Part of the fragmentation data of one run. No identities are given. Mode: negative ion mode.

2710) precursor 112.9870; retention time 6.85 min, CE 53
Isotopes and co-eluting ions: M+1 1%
• 51.9707;7
• 68.9957;100
• 91.9750;47
• 93.0741;8

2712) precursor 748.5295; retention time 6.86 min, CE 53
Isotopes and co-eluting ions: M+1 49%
• 78.9593;100
• 91.9765;18
• 187.8179;6
• 203.2485;6
• 535.6769;6
• 606.9259;8
• 748.5290;66

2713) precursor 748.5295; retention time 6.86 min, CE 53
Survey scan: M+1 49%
• 63.9511;5
• 78.9594;100
• 91.9748;10
• 140.0130;7
• 276.9905;6
• 301.3219;6
• 359.1017;6
• 522.0914;6
• 611.6136;7

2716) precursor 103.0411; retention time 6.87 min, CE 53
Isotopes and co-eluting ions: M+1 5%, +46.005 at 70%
• 57.0345;56
• 59.0137;85
• 73.0294;29
• 91.9724;100
• 103.0411;64

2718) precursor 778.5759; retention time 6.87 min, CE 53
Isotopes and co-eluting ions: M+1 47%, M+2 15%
• 73.0340;10
• 78.9594;100
• 91.9719;26
• 91.9778;19
• 340.8065;14
• 695.7885;15
• 778.5807;72

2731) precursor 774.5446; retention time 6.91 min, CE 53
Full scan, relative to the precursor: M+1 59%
• 78.9595;100
• 91.9752;89
• 150.8131;30
• 226.0335;35
• 374.3682;32

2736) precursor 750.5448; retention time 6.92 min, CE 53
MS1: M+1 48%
• 68.9350;21
• 78.9595;100
• 79.9196;29
• 91.9713;48
• 91.9766;75
• 150.0331;23
• 514.6030;28
• 579.6382;27
• 740.6118;28

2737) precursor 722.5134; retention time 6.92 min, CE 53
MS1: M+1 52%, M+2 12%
• 78.9593;79
• 91.9742;48
• 504.5669;11
• 640.0054;10
• 722.5142;100

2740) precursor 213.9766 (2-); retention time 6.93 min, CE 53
• 63.0242;3
• 79.9577;100
• 89.6243;2
• 118.5193;2
• 123.9813;3
• 132.0236;6
• 134.0204;3
• 166.9631;3
• 167.0512;4
• 173.4529;3
• 173.9986;28
• 174.4999;10
• 183.0469;3
• 200.3821;3
• 211.0414;7
• 239.0353;7
• 268.0370;26
• 269.0421;8

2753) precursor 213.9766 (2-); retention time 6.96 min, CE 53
• 65.0033;2
• 79.9577;100
• 91.0197;2
• 132.0227;6
• 134.0204;3
• 154.0431;2
• 167.0509;4
• 173.9984;40
• 183.0463;3
• 184.0530;1
• 195.0461;4
• 211.0406;11
• 213.9768;3
• 239.0352;8
• 240.0433;2
• 267.0305;5
• 268.0092;2
• 268.0378;39

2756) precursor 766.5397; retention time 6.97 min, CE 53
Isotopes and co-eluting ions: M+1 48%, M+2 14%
• 64.0641;11
• 65.0100;11
• 78.9592;100
• 91.9737;16
• 131.8767;15
• 196.9893;14
• 197.0101;13
• 243.0338;14
• 283.2652;22
• 433.0377;14
• 485.5008;16
• 766.5424;99

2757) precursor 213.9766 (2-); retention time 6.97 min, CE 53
• 54.4261;8
• 56.2376;9
• 79.9576;100
• 80.1750;11
• 81.1932;9
• 81.9536;35
• 91.9725;36
• 152.4576;12
• 153.8412;9
• 173.9988;15
• 174.5002;10
• 211.0401;15
• 239.7532;11
• 268.0356;16
• 269.0410;15
• 286.0388;9

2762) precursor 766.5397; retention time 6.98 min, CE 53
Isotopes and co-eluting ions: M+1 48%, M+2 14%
• 78.9596;100
• 91.9773;82
• 242.9525;31
• 243.9464;32
• 607.5391;38
• 682.4742;39

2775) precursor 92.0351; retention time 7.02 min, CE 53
• 64.3145;14
• 81.7496;15
• 92.0353;100

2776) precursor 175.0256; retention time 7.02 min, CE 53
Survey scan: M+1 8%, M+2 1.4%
• 79.9575;28
• 81.9536;24
• 87.0093;36
• 91.9762;100
• 120.0610;24
• 134.1379;23

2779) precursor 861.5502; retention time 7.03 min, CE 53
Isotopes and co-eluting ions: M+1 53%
• 78.9593;100
• 91.9715;5
• 91.9773;5
• 96.9705;12
• 152.9966;4
• 222.1618;2
• 241.0134;8
• 279.2335;9
• 281.2470;3
• 283.2646;12
• 429.6858;2
• 861.5486;41

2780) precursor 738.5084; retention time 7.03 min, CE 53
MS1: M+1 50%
• 75.0138;12
• 78.9594;71
• 91.9723;30
• 91.9783;28
• 642.7164;16
• 738.5052;100

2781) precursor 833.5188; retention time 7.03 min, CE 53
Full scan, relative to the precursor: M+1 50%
• 71.0355;2
• 74.0513;3
• 78.9594;100
• 91.9732;3
• 96.9706;9
• 152.9978;4
• 176.1043;3
• 233.1734;3
• 241.0123;6
• 255.2327;20
• 279.2334;9
• 546.8093;3
• 833.5206;47

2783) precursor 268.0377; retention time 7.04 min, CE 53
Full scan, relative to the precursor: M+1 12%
• 51.9343;11
• 63.0236;13
• 63.9433;13
• 132.0231;20
• 167.0511;20
• 211.0404;38
• 239.0361;28
• 257.9590;14
• 268.0374;100

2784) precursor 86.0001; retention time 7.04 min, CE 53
• 72.7972;31
• 86.0002;100

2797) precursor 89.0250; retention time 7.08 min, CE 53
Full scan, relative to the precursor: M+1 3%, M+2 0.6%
• 71.0139;4
• 87.0094;2
• 89.0251;100

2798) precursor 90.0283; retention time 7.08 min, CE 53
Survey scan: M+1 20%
• 64.0171;4
• 72.6519;3
• 74.4511;4
• 83.0121;4
• 90.0285;100

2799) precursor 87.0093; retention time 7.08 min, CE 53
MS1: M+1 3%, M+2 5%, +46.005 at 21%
• 62.9464;16
• 77.5039;19
• 78.5486;18
• 87.0094;100

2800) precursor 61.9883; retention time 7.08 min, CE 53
• 61.9883;100

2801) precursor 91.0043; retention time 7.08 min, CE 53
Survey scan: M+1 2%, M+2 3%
• 50.9537;92
• 57.0572;82
• 64.0124;98
• 84.9565;100

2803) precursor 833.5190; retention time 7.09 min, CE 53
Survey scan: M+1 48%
• 64.9486;2
• 78.0229;2
• 78.9593;100
• 91.9730;8
• 96.9706;8
• 140.9657;2
• 152.9977;4
• 241.0121;5
• 255.2342;12
• 256.2352;5
• 279.2327;6
• 280.2375;5
• 297.0818;2
• 475.2693;2
• 518.6226;2
• 550.0041;3

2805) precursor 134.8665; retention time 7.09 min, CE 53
• 91.9763;34
• 106.9413;8
• 134.8668;100

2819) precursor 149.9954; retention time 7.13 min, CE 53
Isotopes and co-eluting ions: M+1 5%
• 52.1051;65
• 62.6102;53
• 72.7949;54
• 118.3520;63
• 140.3104;62
• 149.9959;100

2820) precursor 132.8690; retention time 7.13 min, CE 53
• 71.0139;30
• 91.9765;24
• 94.1176;7
• 109.9187;9
• 115.0051;38
• 121.1125;8
• 132.8692;100

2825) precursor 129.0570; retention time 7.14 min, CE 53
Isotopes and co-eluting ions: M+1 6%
• 82.0838;24
• 91.9767;100
• 105.3786;29
• 120.8259;23

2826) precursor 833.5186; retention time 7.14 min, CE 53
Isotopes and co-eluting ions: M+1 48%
• 62.8938;3
• 78.9593;100
• 96.9706;8
• 150.9809;3
• 152.9973;6
• 241.0135;6
• 255.2334;14
• 255.2599;3
• 281.2474;9
• 348.1342;3

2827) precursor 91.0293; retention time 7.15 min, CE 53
• 65.2002;20
• 72.0508;19
• 91.0295;100

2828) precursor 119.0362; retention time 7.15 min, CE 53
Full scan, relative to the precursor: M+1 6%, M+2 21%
• 59.5968;25
• 75.0088;37
• 77.5215;29
• 119.0361;100

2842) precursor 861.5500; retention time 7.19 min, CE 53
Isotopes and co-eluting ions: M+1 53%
• 63.0513;5
• 78.9594;100
• 91.9746;7
• 96.9706;12
• 154.8077;6
• 239.8371;5
• 283.2640;7
• 551.8384;7

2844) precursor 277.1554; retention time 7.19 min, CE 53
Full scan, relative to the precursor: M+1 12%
• 55.2234;13
• 64.1147;15
• 130.0883;46
• 186.7853;16
• 277.1557;100

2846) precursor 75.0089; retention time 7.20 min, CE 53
• 75.0090;100

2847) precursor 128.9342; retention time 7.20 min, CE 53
• 54.2673;34
• 65.1242;31
• 80.0679;46
• 84.9436;100
• 99.7319;36
• 106.3495;42
• 119.4656;34
• 124.4512;35

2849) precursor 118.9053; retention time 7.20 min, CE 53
• 59.9726;47
• 72.9935;100
• 75.0091;86
• 93.0870;58

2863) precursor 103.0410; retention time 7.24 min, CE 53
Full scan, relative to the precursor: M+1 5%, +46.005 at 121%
• 50.8077;26
• 59.0137;100
• 62.3258;28
• 90.8033;26
• 103.0413;61

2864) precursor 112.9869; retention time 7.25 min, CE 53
• 51.0770;10
• 65.6572;13
• 67.5906;15
• 68.9957;100
• 105.5461;14

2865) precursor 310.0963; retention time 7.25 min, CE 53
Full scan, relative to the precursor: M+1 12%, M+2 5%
• 59.0137;53
• 83.0509;47
• 190.0553;100
• 223.1473;46

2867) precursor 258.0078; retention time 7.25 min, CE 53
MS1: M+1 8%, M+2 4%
• 79.9579;20
• 80.9798;7
• 91.9745;40
• 100.9296;8
• 126.1538;8
• 131.0390;19
• 132.0464;19
• 134.0627;8
• 159.0341;19
• 160.0417;31
• 178.0518;100
• 209.0202;9
• 258.0086;60

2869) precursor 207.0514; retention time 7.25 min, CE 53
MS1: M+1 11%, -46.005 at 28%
• 73.0299;29
• 87.0095;100
• 108.9795;25
• 111.0934;25

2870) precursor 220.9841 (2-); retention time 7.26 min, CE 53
• 69.0786;17
• 71.1373;17
• 79.9575;100
• 99.2057;21
• 102.1502;18
• 129.0133;18
• 173.4941;22
• 177.3968;26
• 181.0054;48
• 238.7928;19
• 267.0294;24
• 398.1000;20

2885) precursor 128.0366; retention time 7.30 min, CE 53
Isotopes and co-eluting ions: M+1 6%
• 52.8800;41
• 56.6703;34
• 59.2861;34
• 113.5098;43
• 124.7042;48
• 128.0368;100

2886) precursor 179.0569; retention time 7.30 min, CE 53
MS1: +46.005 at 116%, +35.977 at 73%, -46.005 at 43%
• 57.9756;100
• 85.4798;44
• 91.9737;94
• 95.7139;46
• 151.5238;46
• 151.6573;58

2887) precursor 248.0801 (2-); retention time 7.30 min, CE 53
• 51.4331;6
• 56.0050;6
• 73.6088;9
• 75.9834;8
• 79.4924;8
• 79.9576;100
• 108.0230;16
• 129.8339;9
• 176.9940;9
• 184.0029;58
• 248.0806;52
• 287.0394;23
• 429.2749;8

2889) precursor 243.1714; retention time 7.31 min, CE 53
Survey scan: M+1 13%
• 61.9837;15
• 76.0820;22
• 91.9722;42
• 91.9771;38
• 121.9718;19
• 199.1822;28
• 230.8192;22
• 243.1731;100

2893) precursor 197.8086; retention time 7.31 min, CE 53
• 58.6331;42
• 62.4834;34
• 69.3701;34
• 74.4083;36
• 119.2089;47
• 123.7817;44
• 135.7733;42
• 162.8402;100
• 197.8091;81

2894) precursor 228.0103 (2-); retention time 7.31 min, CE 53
• 50.4866;18
• 53.1565;24
• 53.4651;19
• 58.3118;21
• 60.1677;20
• 64.5032;18
• 79.9578;100
• 87.8783;21
• 91.9753;42
• 150.4063;26
• 228.0112;28
• 313.8170;26
• 384.3340;26

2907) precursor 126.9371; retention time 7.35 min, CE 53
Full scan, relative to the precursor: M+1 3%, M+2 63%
• 58.0296;58
• 76.8915;43
• 77.0125;41
• 82.9466;100

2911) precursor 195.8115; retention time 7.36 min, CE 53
• 56.4261;21
• 70.6486;18
• 71.0826;18
• 71.4690;19
• 72.3498;19
• 74.7348;18
• 77.5423;19
• 97.5363;22
• 123.3257;22
• 160.8430;100
• 195.8123;26

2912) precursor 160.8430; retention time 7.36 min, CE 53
• 51.8211;22
• 69.2698;28
• 80.2365;23
• 91.9745;41
• 160.8434;100

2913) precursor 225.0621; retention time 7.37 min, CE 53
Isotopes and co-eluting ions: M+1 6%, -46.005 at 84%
• 57.9973;26
• 63.8901;27
• 90.0460;27
• 91.9713;53
• 91.9765;100

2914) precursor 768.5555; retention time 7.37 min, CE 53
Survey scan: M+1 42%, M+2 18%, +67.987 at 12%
• 78.9596;100
• 107.9344;42
• 154.1043;54
• 297.8122;39
• 537.6691;43
• 768.5569;71

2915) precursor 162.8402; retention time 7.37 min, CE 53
• 59.5525;53
• 87.7707;56
• 156.2268;55
• 162.8402;100

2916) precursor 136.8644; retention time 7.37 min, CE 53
• 54.9612;14
• 93.0354;50
• 106.5895;16
• 110.6120;16
• 121.1999;16
• 136.8640;100

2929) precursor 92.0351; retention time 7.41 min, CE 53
• 51.9338;10
• 72.8626;13
• 89.9827;11
• 92.0353;100

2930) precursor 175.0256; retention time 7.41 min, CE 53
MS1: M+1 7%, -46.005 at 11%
• 55.0421;21
• 87.0094;100
• 132.0675;40
• 162.0479;24

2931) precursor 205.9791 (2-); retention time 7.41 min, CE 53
• 53.8514;3
• 57.8290;4
• 62.2707;3
• 65.4424;3
• 69.5519;3
• 79.9577;100
• 91.0198;12
• 91.9761;12
• 100.7452;4
• 101.2212;4
• 132.0230;6
• 166.0013;21
• 195.0458;15
• 223.0412;11
• 251.0350;6
• 252.0433;32
• 360.5293;5
• 386.6399;5

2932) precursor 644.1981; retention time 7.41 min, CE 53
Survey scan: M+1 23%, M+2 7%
• 79.9577;100
• 80.9655;4
• 91.9749;10
• 106.9820;12
• 166.0190;49
• 231.2702;4
• 282.9185;5
• 494.1012;5
• 644.1959;6

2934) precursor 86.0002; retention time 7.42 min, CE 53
• 61.6609;18
• 66.6715;18
• 86.0002;100

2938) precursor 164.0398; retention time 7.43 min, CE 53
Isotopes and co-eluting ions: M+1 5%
• 57.9116;10
• 66.0096;30
• 79.9576;100
• 80.9658;30
• 93.0113;14
• 133.0599;10
• 164.0402;35

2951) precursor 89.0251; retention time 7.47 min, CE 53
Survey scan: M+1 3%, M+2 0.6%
• 71.0138;3
• 87.0093;2
• 89.0251;100

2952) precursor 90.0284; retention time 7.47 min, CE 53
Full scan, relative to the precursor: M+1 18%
• 64.9346;4
• 74.2500;4
• 82.4564;4
• 90.0285;100

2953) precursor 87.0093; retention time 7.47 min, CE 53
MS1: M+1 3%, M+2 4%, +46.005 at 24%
• 55.7720;18
• 78.9899;23
• 87.0093;100

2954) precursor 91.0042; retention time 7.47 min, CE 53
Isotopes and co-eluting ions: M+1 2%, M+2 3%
• 62.3421;81
• 67.1739;98
• 70.8194;100

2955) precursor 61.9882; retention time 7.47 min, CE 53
• 61.9883;100

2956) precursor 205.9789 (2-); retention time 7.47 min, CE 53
• 79.9577;100
• 80.9572;2
• 91.0196;9
• 91.9756;2
• 132.0231;4
• 135.0102;2
• 166.0007;12
• 166.5032;6
• 167.0509;3
• 195.0457;12
• 196.0491;6
• 205.9785;2
• 223.0411;6
• 224.0443;5
• 251.0351;4
• 252.0426;22
• 252.0705;2
• 253.0463;12

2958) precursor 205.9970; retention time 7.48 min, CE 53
• 65.0032;1
• 79.9577;100
• 91.0197;10
• 117.0358;1
• 132.0228;4
• 135.0100;2
• 166.0010;24
• 167.0512;4
• 195.0458;17

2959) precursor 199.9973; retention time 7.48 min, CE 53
• 79.9577;100
• 93.0356;9
• 119.0516;40
• 121.0308;51
• 162.8407;9
• 196.9778;6
• 199.9969;18

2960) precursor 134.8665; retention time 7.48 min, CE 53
• 60.5078;6
• 76.5555;7
• 89.0246;9
• 96.7409;6
• 125.8647;6
• 134.8667;100

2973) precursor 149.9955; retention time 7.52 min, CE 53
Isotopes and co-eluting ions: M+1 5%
• 50.7495;43
• 54.1456;62
• 54.2956;51
• 54.8606;52
• 57.0698;48
• 98.2416;52
• 106.0062;63
• 149.9962;100

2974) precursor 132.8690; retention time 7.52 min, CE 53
• 71.0140;82
• 72.9934;34
• 115.0052;100
• 132.8690;70

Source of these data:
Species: Rattus norvegicus
MS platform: Thermo Q Exactive Orbitrap
Study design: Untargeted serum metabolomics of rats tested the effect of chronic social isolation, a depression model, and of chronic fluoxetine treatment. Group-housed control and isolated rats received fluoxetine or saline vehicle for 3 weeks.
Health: control (group housed)
Time: 3 weeks treatment
Treatment: vehicle (saline)
Material: serum
Run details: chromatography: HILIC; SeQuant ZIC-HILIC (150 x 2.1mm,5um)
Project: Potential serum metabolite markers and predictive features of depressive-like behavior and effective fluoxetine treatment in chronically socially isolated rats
